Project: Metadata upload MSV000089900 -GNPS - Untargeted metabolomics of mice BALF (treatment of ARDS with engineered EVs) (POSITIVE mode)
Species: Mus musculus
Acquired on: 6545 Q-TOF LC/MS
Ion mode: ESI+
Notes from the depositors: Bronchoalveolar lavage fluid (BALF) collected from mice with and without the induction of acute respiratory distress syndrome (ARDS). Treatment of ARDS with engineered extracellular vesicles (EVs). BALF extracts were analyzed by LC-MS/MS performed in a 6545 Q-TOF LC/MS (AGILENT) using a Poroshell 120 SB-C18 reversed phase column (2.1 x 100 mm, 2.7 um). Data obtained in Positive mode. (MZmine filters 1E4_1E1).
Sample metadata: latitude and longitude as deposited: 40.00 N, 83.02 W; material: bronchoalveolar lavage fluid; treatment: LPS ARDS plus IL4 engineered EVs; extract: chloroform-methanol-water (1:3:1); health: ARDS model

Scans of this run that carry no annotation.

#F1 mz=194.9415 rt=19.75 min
peakList = {84.9592: 100, 96.9380: 9, 98.9749: 13, 104.9447: 14, 116.9336: 13, 121.0020: 8, 132.9664: 17, 138.9597: 8, 144.9050: 21, 148.9597: 5, 150.9624: 27, 153.9245: 14, 156.9501: 4, 162.9265: 18, 162.9502: 11, 176.9586: 4}

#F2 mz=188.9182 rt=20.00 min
peakList = {84.9604: 5, 122.9673: 4, 142.9518: 9, 152.9798: 20, 161.9019: 5, 170.8621: 3, 170.9170: 9, 170.9482: 3, 170.9889: 100, 179.9347: 5, 188.9152: 33}

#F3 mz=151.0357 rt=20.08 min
peakList = {79.9489: 4, 88.9643: 4, 94.9622: 2, 106.9443: 4, 114.9864: 6, 118.9699: 3, 121.0091: 8, 122.9429: 4, 127.9457: 11, 130.9677: 2, 132.0500: 2, 132.9026: 44, 132.9597: 31, 133.0021: 5, 133.0243: 5, 141.9630: 3, 151.0349: 100}

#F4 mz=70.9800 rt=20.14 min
peakList = {70.9796: 72, 71.0498: 100, 71.0590: 55}

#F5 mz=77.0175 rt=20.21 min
peakList = {58.9521: 2, 67.9744: 61, 67.9965: 4, 68.0057: 4, 68.4718: 4, 69.1403: 1, 77.0186: 100}

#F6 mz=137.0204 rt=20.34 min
peakList = {56.9400: 5, 60.9372: 1, 60.9890: 1, 68.9814: 3, 80.9905: 4, 84.9600: 8, 88.9980: 5, 101.0095: 4, 104.9599: 2, 108.9913: 8, 113.9143: 1, 113.9709: 10, 118.9189: 4, 118.9375: 6, 119.0094: 52, 134.9376: 8, 137.0205: 100}

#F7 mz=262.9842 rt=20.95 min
peakList = {78.9236: 5, 141.0665: 6, 156.8879: 14, 173.0004: 4, 182.9366: 9, 184.9219: 18, 189.9133: 29, 194.8634: 21, 198.9119: 6, 212.9467: 38, 214.9330: 7, 216.8714: 18, 216.9387: 13, 216.9767: 14, 217.8835: 14, 218.8649: 8, 219.8626: 18, 226.9191: 100, 230.9539: 13, 243.8892: 6, 244.9169: 7, 244.9517: 9}

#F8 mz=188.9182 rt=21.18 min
peakList = {60.9871: 6, 83.0084: 5, 84.9602: 14, 88.9508: 2, 114.9177: 21, 116.9304: 5, 122.9694: 71, 129.0165: 2, 134.9421: 14, 137.0200: 11, 138.9173: 3, 138.9654: 28, 140.9369: 11, 140.9661: 22, 142.9280: 5, 142.9464: 2, 144.9305: 27, 152.9797: 100, 156.9751: 5, 170.9463: 7, 170.9814: 13, 174.9663: 3}

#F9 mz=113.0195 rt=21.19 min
peakList = {62.9814: 3, 69.0162: 2, 76.9966: 2, 84.9605: 59, 95.0092: 100, 98.9538: 8, 113.0191: 74}

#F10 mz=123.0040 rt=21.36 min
peakList = {64.9978: 7, 86.9926: 3, 87.9649: 2, 90.9047: 2, 90.9731: 6, 95.0087: 53, 102.9674: 4, 104.9550: 6, 104.9679: 15, 105.0059: 5, 108.9394: 5, 123.0047: 100}

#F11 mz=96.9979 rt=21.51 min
peakList = {58.9585: 2, 60.9869: 22, 64.9781: 4, 68.9824: 100, 78.9519: 2, 78.9851: 44}

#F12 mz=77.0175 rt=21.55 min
peakList = {58.9714: 46, 59.0095: 11, 59.0299: 32, 67.9757: 100, 68.4532: 16, 68.4746: 27, 70.6532: 3, 72.9699: 14, 75.0021: 82, 77.0171: 44}

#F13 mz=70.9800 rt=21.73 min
peakList = {56.9654: 11, 70.9802: 100}

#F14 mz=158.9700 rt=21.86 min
peakList = {68.9818: 33, 72.9381: 19, 72.9556: 2, 88.9782: 21, 96.9332: 9, 102.9398: 11, 111.0255: 14, 116.9329: 13, 118.9172: 30, 122.8743: 12, 122.9518: 100, 133.9260: 44, 140.9568: 89, 141.0388: 3, 142.0889: 4, 143.9301: 4}

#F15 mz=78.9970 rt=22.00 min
peakList = {50.4657: 3, 58.9710: 3, 59.0065: 5, 60.9869: 37, 68.9821: 3, 70.9427: 1, 76.9967: 4, 78.9962: 100}

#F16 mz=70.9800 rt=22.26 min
peakList = {70.9810: 13, 71.0131: 1, 71.0495: 100, 71.0949: 1}

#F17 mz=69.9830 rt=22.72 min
peakList = {69.9837: 91, 70.0644: 100, 70.0935: 32, 70.3803: 6}

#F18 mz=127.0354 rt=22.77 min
peakList = {62.9828: 5, 70.9784: 4, 76.9967: 1, 79.0145: 7, 95.0104: 16, 98.9361: 8, 98.9705: 2, 99.0043: 1, 108.9911: 10, 109.0239: 25, 127.0355: 100}

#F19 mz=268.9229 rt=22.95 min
peakList = {222.9155: 3, 222.9648: 4, 232.9072: 7, 236.9392: 2, 248.9633: 12, 250.9165: 18, 250.9636: 24, 251.0008: 1, 251.2271: 4, 259.8940: 10, 268.9248: 100}

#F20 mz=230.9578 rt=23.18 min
peakList = {104.9616: 9, 156.8881: 9, 166.9015: 2, 180.9696: 12, 182.9336: 2, 186.8994: 13, 194.9444: 15, 198.9426: 31, 198.9867: 48, 212.9258: 36, 212.9590: 20, 212.9993: 15, 220.7703: 2, 221.8856: 7, 221.9243: 13, 230.9582: 100}

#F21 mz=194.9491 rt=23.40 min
peakList = {84.9595: 100, 96.9947: 5, 98.9708: 3, 104.9500: 4, 112.9715: 4, 122.9481: 5, 130.9646: 18, 131.1658: 4, 132.9229: 4, 132.9521: 7, 134.9654: 5, 136.0470: 10, 138.9641: 13, 144.9400: 3, 148.9562: 5, 150.9638: 41, 151.1177: 2, 156.9554: 11, 162.9568: 5, 176.9145: 3, 176.9634: 22, 194.9519: 12}

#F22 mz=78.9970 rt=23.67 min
peakList = {50.9906: 4, 60.9564: 3, 60.9858: 49, 61.0634: 1, 63.4618: 1, 76.9984: 8, 78.9960: 100}

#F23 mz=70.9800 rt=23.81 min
peakList = {53.0372: 24, 53.0710: 1, 70.9819: 100}

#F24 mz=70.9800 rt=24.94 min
peakList = {55.0153: 27, 55.0357: 4, 55.9575: 58, 56.9650: 91, 68.9640: 100, 70.9781: 61}
